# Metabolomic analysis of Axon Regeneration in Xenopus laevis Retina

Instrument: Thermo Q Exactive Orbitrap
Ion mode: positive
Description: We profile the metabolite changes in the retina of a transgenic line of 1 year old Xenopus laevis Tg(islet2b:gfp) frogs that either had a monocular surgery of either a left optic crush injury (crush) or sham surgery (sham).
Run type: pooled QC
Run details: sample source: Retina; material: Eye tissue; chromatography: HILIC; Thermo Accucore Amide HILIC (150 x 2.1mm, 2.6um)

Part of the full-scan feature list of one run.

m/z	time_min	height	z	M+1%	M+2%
97.0401	1.72	8.4e5	-	-	-
337.1461	1.72	8.3e5	1	21	-
130.1592	1.72	8.3e5	-	-	-
566.3451	1.72	8.2e5	1	33	33
620.4363	1.72	8.1e5	1	38	-
215.1253	1.72	8.0e5	-	-	-
371.0921	1.72	7.8e5	1	21	-
318.2790	1.72	7.7e5	1	30	-
313.3211	1.72	7.6e5	1	23	-
514.3220	1.72	7.5e5	1	26	-
69.0455	1.72	7.4e5	-	-	-
522.3190	1.72	7.4e5	1	29	-
493.3133	1.72	7.4e5	1	28	-
326.3780	1.72	7.3e5	-	-	-
118.1229	1.72	7.2e5	-	-	-
270.2792	1.72	7.2e5	-	-	-
207.0753	1.72	7.1e5	-	-	-
119.1182	1.72	7.0e5	-	-	-
271.2744	1.72	6.9e5	-	-	-
289.1621	1.72	6.8e5	-	-	-
90.0919	1.72	6.7e5	-	-	-
111.0921	1.72	6.7e5	-	-	-
654.3974	1.72	6.6e5	1	40	31
208.1180	1.72	6.6e5	-	-	-
312.2895	1.72	6.6e5	-	-	-
481.2408	1.72	6.5e5	1	24	-
296.2431	1.72	6.5e5	-	-	-
281.1002	1.72	6.5e5	-	-	-
155.1446	1.72	6.4e5	-	-	-
118.0865	1.72	6.4e5	-	-	-
348.3260	1.72	6.4e5	-	-	-
116.1073	1.72	6.2e5	-	-	-
242.2841	1.72	6.2e5	-	-	-
387.0870	1.72	6.2e5	1	28	-
465.2674	1.72	6.1e5	-	-	-
285.2901	1.72	6.0e5	-	-	-
597.3395	1.72	6.0e5	1	41	-
478.2927	1.72	5.9e5	-	-	-
557.1792	1.72	5.8e5	1	41	-
296.2946	1.72	5.8e5	-	-	-
299.3058	1.72	5.8e5	-	-	-
190.0863	1.72	5.8e5	-	-	-
313.1983	1.72	5.8e5	-	-	-
103.0952	1.72	5.7e5	-	-	-
444.3315	1.72	5.5e5	-	-	-
327.2010	1.72	5.5e5	-	-	-
132.0033	1.72	5.5e5	-	-	-
541.2615	1.72	5.5e5	-	-	-
537.3397	1.72	5.4e5	-	-	-
631.3008	1.72	5.4e5	-	-	-
664.4626	1.72	5.4e5	1	38	-
449.2871	1.72	5.4e5	-	-	-
121.9746	1.72	5.4e5	-	-	-
698.4237	1.72	5.3e5	1	37	-
527.2742	1.72	5.2e5	-	-	-
258.2790	1.72	5.1e5	-	-	-
138.0662	1.72	5.1e5	-	-	-
525.2880	1.72	5.0e5	-	-	-
342.3365	1.72	4.9e5	-	-	-
366.2921	1.72	4.9e5	-	-	-
203.1755	1.72	4.8e5	-	-	-
160.1333	1.72	4.8e5	-	-	-
398.2413	1.72	4.7e5	-	-	-
641.3657	1.72	4.6e5	1	53	-
483.2481	1.72	4.5e5	-	-	-
97.0766	1.72	4.5e5	-	-	-
141.1023	1.72	4.4e5	-	-	-
482.4049	1.72	4.3e5	-	-	-
88.0763	1.72	4.3e5	-	-	-
495.0903	1.72	4.3e5	1	36	-
219.0950	1.72	4.3e5	-	-	-
587.2743	1.72	4.3e5	-	-	-
581.3658	1.72	4.2e5	-	-	-
158.1540	1.72	4.1e5	-	-	-
91.0547	1.72	4.1e5	-	-	-
303.1414	1.72	4.1e5	-	-	-
571.3006	1.72	4.1e5	-	-	-
368.4249	1.72	4.0e5	-	-	-
295.0881	1.72	4.0e5	-	-	-
299.1213	1.72	3.9e5	-	-	-
338.2606	1.72	3.8e5	-	-	-
526.4310	1.72	3.8e5	-	-	-
675.3271	1.72	3.7e5	-	-	-
543.2482	1.72	3.7e5	-	-	-
155.1543	1.72	3.6e5	-	-	-
148.0968	1.72	3.5e5	-	-	-
289.1410	1.72	3.5e5	-	-	-
443.3341	1.72	3.5e5	-	-	-
405.2608	1.72	3.5e5	-	-	-
89.0602	1.72	3.5e5	-	-	-
468.4411	1.72	3.5e5	-	-	-
278.0671	1.72	3.4e5	-	-	-
708.4890	1.72	3.4e5	-	-	-
245.1359	1.72	3.3e5	-	-	-
553.3126	1.72	3.3e5	-	-	-
487.3602	1.72	3.3e5	-	-	-
472.2750	1.72	3.3e5	-	-	-
341.2664	1.72	3.3e5	-	-	-
615.3266	1.72	3.3e5	-	-	-
685.3922	1.72	3.3e5	1	56	-
224.1854	1.72	3.2e5	-	-	-
399.2503	1.72	3.2e5	-	-	-
270.3153	1.72	3.2e5	-	-	-
202.1801	1.72	3.2e5	-	-	-
742.4493	1.72	3.2e5	-	-	-
240.9669	1.72	3.2e5	-	-	-
314.2171	1.72	3.1e5	-	-	-
153.1386	1.72	3.1e5	-	-	-
429.3185	1.72	3.0e5	-	-	-
347.1674	1.72	3.0e5	-	-	-
405.0530	1.72	2.9e5	-	-	-
206.1023	1.72	2.9e5	-	-	-
129.1388	1.72	2.9e5	-	-	-
454.3731	1.72	2.9e5	-	-	-
74.0981	1.72	2.9e5	-	-	-
312.3624	1.72	2.9e5	-	-	-
330.3154	1.72	2.9e5	-	-	-
250.2012	1.72	2.8e5	-	-	-
410.3472	1.72	2.8e5	-	-	-
416.2275	1.72	2.8e5	-	-	-
302.2843	1.72	2.8e5	-	-	-
434.2665	1.72	2.8e5	-	-	-
374.3414	1.72	2.8e5	-	-	-
394.2892	1.72	2.8e5	-	-	-
415.3026	1.72	2.8e5	-	-	-
254.2842	1.72	2.7e5	-	-	-
433.2040	1.72	2.7e5	-	-	-
511.0853	1.72	2.7e5	-	-	-
459.3288	1.72	2.7e5	-	-	-
422.3203	1.72	2.7e5	-	-	-
340.3211	1.72	2.7e5	-	-	-
625.3917	1.72	2.7e5	-	-	-
272.2946	1.72	2.6e5	-	-	-
560.3274	1.72	2.6e5	-	-	-
399.3078	1.72	2.6e5	-	-	-
428.2487	1.72	2.6e5	-	-	-
570.4568	1.72	2.6e5	-	-	-
74.0960	1.72	2.6e5	-	-	-
391.1933	1.72	2.5e5	-	-	-
563.3032	1.72	2.5e5	-	-	-
355.1243	1.72	2.5e5	-	-	-
356.2641	1.72	2.5e5	-	-	-
172.1696	1.72	2.5e5	-	-	-
385.2921	1.72	2.5e5	-	-	-
516.3018	1.72	2.5e5	-	-	-
270.1909	1.72	2.5e5	-	-	-
271.1516	1.72	2.5e5	-	-	-
245.1284	1.72	2.5e5	-	-	-
590.4257	1.72	2.5e5	-	-	-
228.2323	1.72	2.5e5	-	-	-
342.2120	1.72	2.4e5	-	-	-
174.1853	1.72	2.4e5	-	-	-
456.2798	1.72	2.4e5	-	-	-
389.1778	1.72	2.4e5	-	-	-
719.3530	1.72	2.4e5	-	-	-
473.3444	1.72	2.4e5	-	-	-
71.0822	1.72	2.4e5	-	-	-
368.3521	1.72	2.4e5	-	-	-
275.1465	1.72	2.4e5	-	-	-
401.2872	1.72	2.3e5	-	-	-
136.0618	1.72	2.3e5	-	-	-
319.1726	1.72	2.3e5	-	-	-
366.3212	1.72	2.3e5	-	-	-
452.3213	1.72	2.3e5	-	-	-
386.2381	1.72	2.3e5	-	-	-
130.0864	1.72	2.3e5	-	-	-
82.0487	1.72	2.3e5	-	-	-
477.2305	1.72	2.3e5	-	-	-
370.2432	1.72	2.3e5	-	-	-
512.4155	1.72	2.3e5	-	-	-
659.3525	1.72	2.2e5	-	-	-
101.1078	1.72	2.2e5	-	-	-
159.1129	1.72	2.2e5	-	-	-
389.2507	1.72	2.2e5	-	-	-
371.2765	1.72	2.2e5	-	-	-
144.1384	1.72	2.2e5	-	-	-
786.4753	1.72	2.2e5	-	-	-
500.3064	1.72	2.2e5	-	-	-
529.2712	1.72	2.2e5	-	-	-
81.9885	1.72	2.2e5	-	-	-
252.1440	1.72	2.2e5	-	-	-
414.3362	1.72	2.1e5	-	-	-
226.1648	1.72	2.1e5	-	-	-
475.2509	1.72	2.1e5	-	-	-
230.2477	1.72	2.1e5	-	-	-
752.5145	1.72	2.0e5	-	-	-
703.3790	1.72	2.0e5	-	-	-
155.1178	1.72	2.0e5	-	-	-
371.2273	1.72	1.9e5	-	-	-
479.0951	1.72	1.9e5	-	-	-
669.4179	1.72	1.9e5	-	-	-
334.2869	1.72	1.9e5	-	-	-
521.2564	1.72	1.8e5	-	-	-
99.0558	1.72	1.8e5	-	-	-
425.2867	1.72	1.8e5	-	-	-
255.1565	1.72	1.8e5	-	-	-
354.2848	1.72	1.7e5	-	-	-
430.2645	1.72	1.7e5	-	-	-
122.0967	1.72	1.7e5	-	-	-
763.3789	1.72	1.7e5	-	-	-
